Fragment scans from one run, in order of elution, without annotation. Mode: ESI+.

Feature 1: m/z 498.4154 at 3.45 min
LARGE (>10%):
372.9744	427.3582	438.2156	445.3666	463.3738	463.3992	481.3988
SMALL (<10%):
139.0754	179.0666	337.2413	372.9500	385.0006	419.3559	498.4128

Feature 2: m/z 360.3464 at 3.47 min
LARGE (>10%):
105.0354	163.0746	343.1484
SMALL (<10%):
156.9654	343.3250

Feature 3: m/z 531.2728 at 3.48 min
LARGE (>10%):
119.0856	397.2018	531.2733
SMALL (<10%):
133.0627	243.0984	263.1318	307.1195

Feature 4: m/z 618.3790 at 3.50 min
LARGE (>10%):
88.1120	618.3779
SMALL (<10%):
88.1212	559.1791

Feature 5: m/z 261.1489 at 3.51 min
LARGE (>10%):
98.9771	99.9775	140.0035	141.0028	159.0000	160.0022	160.0431	201.0600
SMALL (<10%):
54.9878	139.0018	203.0007

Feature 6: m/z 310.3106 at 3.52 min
LARGE (>10%):
83.0904	88.1140	227.1742	237.1075	265.1873	268.1606	293.1751	293.1964	310.3081
SMALL (<10%):
60.0928	69.0696	84.0445	84.0827	84.0949	95.0829	101.0581	125.0359	139.0109	167.1526	173.0929	181.0461	183.1937	191.1125	193.1638	194.1596	208.1050	209.1171	209.1620	225.1608	227.1560	229.1514	237.1280	250.0038	250.1902	250.2483	275.2736

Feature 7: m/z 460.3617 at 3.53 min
LARGE (>10%):
119.0830	309.2828	415.2082	460.3567
SMALL (<10%):
88.1154	135.0770	425.3810

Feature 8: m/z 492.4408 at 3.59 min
LARGE (>10%):
102.1304	251.0442	307.1107	363.1691	419.2308	475.2993	492.4420
SMALL (<10%):
60.0827	87.0711	88.1173	101.0751	101.1032	133.9769	165.0941	269.1538	368.9962	383.0398	397.0717	399.0495	411.0893	429.0884	429.3745	450.2528	457.1724	475.1653	475.1930

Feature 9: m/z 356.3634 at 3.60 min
LARGE (>10%):
57.0739	59.0657	59.0744	88.1147	101.1137	175.9777	212.1048	227.1266	239.1435	249.1905	253.1435	293.2025	296.1985	339.2981	339.3271
SMALL (<10%):
84.0816	339.2162

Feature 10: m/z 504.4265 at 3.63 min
LARGE (>10%):
327.2785	327.3040	428.3540	428.3715	446.3698	469.3479	504.4297
SMALL (<10%):
59.0603	88.0778	133.0639	149.0163	391.2912	446.3918

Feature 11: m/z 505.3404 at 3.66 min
LARGE (>10%):
444.9664	447.3902

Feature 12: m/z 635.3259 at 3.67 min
LARGE (>10%):
523.2059	579.2699	635.3256
SMALL (<10%):
163.1161	219.1705	219.1831

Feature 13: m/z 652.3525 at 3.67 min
LARGE (>10%):
635.3207	635.3658
SMALL (<10%):
133.0790	523.2225	579.2748

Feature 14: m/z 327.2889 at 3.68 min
LARGE (>10%):
98.9856	152.0645	153.0729	168.0589	174.9914	215.0264	228.0922	250.9995	251.0438	285.1728	310.1748
SMALL (<10%):
77.0372	80.9723	151.0543	153.0671	155.0862	227.0763	233.0403	240.1696	251.0371

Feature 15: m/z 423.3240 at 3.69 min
LARGE (>10%):
423.3272
SMALL (<10%):
362.9204

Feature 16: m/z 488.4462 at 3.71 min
LARGE (>10%):
74.1043	88.1139	121.0602	277.2125	453.3561

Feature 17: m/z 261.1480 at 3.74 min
LARGE (>10%):
98.9758	140.0070	141.0046	158.9946	159.0294	160.0046	160.0405	201.0616	219.9631	261.1449
SMALL (<10%):
99.9771	141.0339	148.0880	159.0410	160.0319	200.0613	219.1381

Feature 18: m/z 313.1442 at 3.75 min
LARGE (>10%):
65.0450	91.0564	149.0226	205.0869	313.1460
SMALL (<10%):
184.0963	239.0660

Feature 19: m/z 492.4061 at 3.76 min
LARGE (>10%):
102.1289	251.0462	307.1095	363.1735	419.2382	475.2957	492.3995
SMALL (<10%):
100.1140	101.1102	369.0204	383.0229	391.2817	397.0868	399.0618	409.2379	411.1030	451.2711	457.1771

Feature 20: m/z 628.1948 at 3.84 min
LARGE (>10%):
207.0319	223.0627	266.9993	281.0522	341.0183	355.0694	371.1014	429.0894	445.1201	628.1943
SMALL (<10%):
73.0485	241.0734	297.0821	389.1115	593.1595	611.1727

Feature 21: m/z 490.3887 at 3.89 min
LARGE (>10%):
100.1143	490.3849
SMALL (<10%):
55.0566	83.0874	149.0231	279.1594	331.9753	391.2883	407.2213	407.2455	407.2825	448.2939	473.1392	473.2862

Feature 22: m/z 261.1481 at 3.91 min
LARGE (>10%):
98.9762	99.9798	139.9998	140.9994	159.0243	160.0404	178.0100
SMALL (<10%):
139.0001	140.0070	140.9597	158.9833	158.9949

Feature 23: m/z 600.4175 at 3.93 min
LARGE (>10%):
312.2047	600.4224
SMALL (<10%):
119.0822	153.1282	160.0860	160.0954	197.1366	286.1823	415.2477

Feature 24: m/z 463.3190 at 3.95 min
LARGE (>10%):
402.9632	445.1790	463.3186
SMALL (<10%):
446.1250

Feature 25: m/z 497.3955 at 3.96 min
LARGE (>10%):
415.2734

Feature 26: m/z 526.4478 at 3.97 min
LARGE (>10%):
413.2668	415.0347	509.2123	526.4471
SMALL (<10%):
88.1086	88.1192	213.0694	466.2000	509.4066

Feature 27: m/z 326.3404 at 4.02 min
LARGE (>10%):
309.2243	326.3392
SMALL (<10%):
88.1130	199.1474	209.1744	256.2668	266.0420

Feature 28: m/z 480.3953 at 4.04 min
LARGE (>10%):
86.1047	88.1151	89.1126	237.1478	251.1598	297.0819	336.2669	402.3557	419.3523	420.3503	462.3597	463.3662

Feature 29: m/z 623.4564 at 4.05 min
LARGE (>10%):
59.0615

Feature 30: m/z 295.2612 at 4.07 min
LARGE (>10%):
84.0849	127.0851	161.1012	162.0997	163.1521	166.0844	194.0901	199.0245	201.0525	212.0544	221.1195	236.1296	278.1005	295.2585
SMALL (<10%):
77.0455	124.0419	134.0344	151.0424	222.1323	235.1644	253.1505	277.1775	278.2406

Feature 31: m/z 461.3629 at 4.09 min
LARGE (>10%):
401.3551	416.2224	461.3629
SMALL (<10%):
59.0733	83.0861	234.9934	335.3276	335.3385	341.0030	373.3243	443.3367	443.3628

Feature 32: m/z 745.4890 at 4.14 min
LARGE (>10%):
219.1739	728.4622	745.4838
SMALL (<10%):
163.1118	203.1417	672.3981

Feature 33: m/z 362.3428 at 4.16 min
LARGE (>10%):
278.1536	279.1810	306.1811	306.1906	362.3453
SMALL (<10%):
95.0877	97.0663	108.0434	136.0737	164.0803	183.1411	237.1769	262.1221	262.1552	279.1215	279.1529	279.2123	303.1761	304.1612	307.2025	320.2083	332.2002	346.2117	347.2235

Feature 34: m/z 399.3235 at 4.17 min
LARGE (>10%):
59.0629	88.1126	199.0704	299.1588	338.9732	340.1602	381.3248	399.3222
SMALL (<10%):
57.0700	81.0675	83.0871	101.0932	128.9597	159.1222	178.1588	197.1248	199.0809	243.0996	255.1336	279.1003	381.2971	382.3003

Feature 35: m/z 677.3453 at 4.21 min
LARGE (>10%):
617.1870	677.3465
SMALL (<10%):
59.0618	59.0682	556.9858	558.1722	659.5032

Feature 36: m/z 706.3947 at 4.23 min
LARGE (>10%):
88.1129	227.2030	309.2810	644.2424	646.1964	671.4965	706.3973
SMALL (<10%):
89.0595	89.0652	227.1938	228.2039	310.2771	582.2430	621.2606	644.2066	644.2855	646.2250	700.4651	700.4867

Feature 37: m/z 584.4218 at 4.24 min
LARGE (>10%):
160.0874	286.1945	504.3616	584.4246
SMALL (<10%):
107.0880	119.0833	119.0938	139.1150	145.1019	153.0898	155.0832	155.1066	157.1004	159.0839	161.0920	161.1297	183.1221	197.1319	202.0989	209.1335	211.1532	213.1335	221.1361	221.1602	247.1645	251.1797	272.2263	297.1888	299.1983	312.2074	363.2728	364.2673	365.2472	438.3111	492.3602	539.2843

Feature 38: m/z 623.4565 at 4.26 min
LARGE (>10%):
59.0635	623.4576
SMALL (<10%):
399.1401	399.1599	400.1488	425.2820	550.2506	561.2163	563.2055	563.3869	563.3981	606.3381

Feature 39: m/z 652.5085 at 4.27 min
LARGE (>10%):
88.1133	184.0684	652.5111
SMALL (<10%):
177.1102	607.2907

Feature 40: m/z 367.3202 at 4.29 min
LARGE (>10%):
280.0959	367.3188
SMALL (<10%):
79.0507	84.0838	88.1138	128.9610	175.0116	201.0438	202.0536	217.0587	237.1720	248.1389	263.0142	279.0949	280.1637	307.1189	307.2846	308.1908	323.0944	331.9563	349.3007

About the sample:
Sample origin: Homo sapiens
Treatment: vehicle control (untreated)
Method: positive ion mode
Material: white adipose tissue
Title: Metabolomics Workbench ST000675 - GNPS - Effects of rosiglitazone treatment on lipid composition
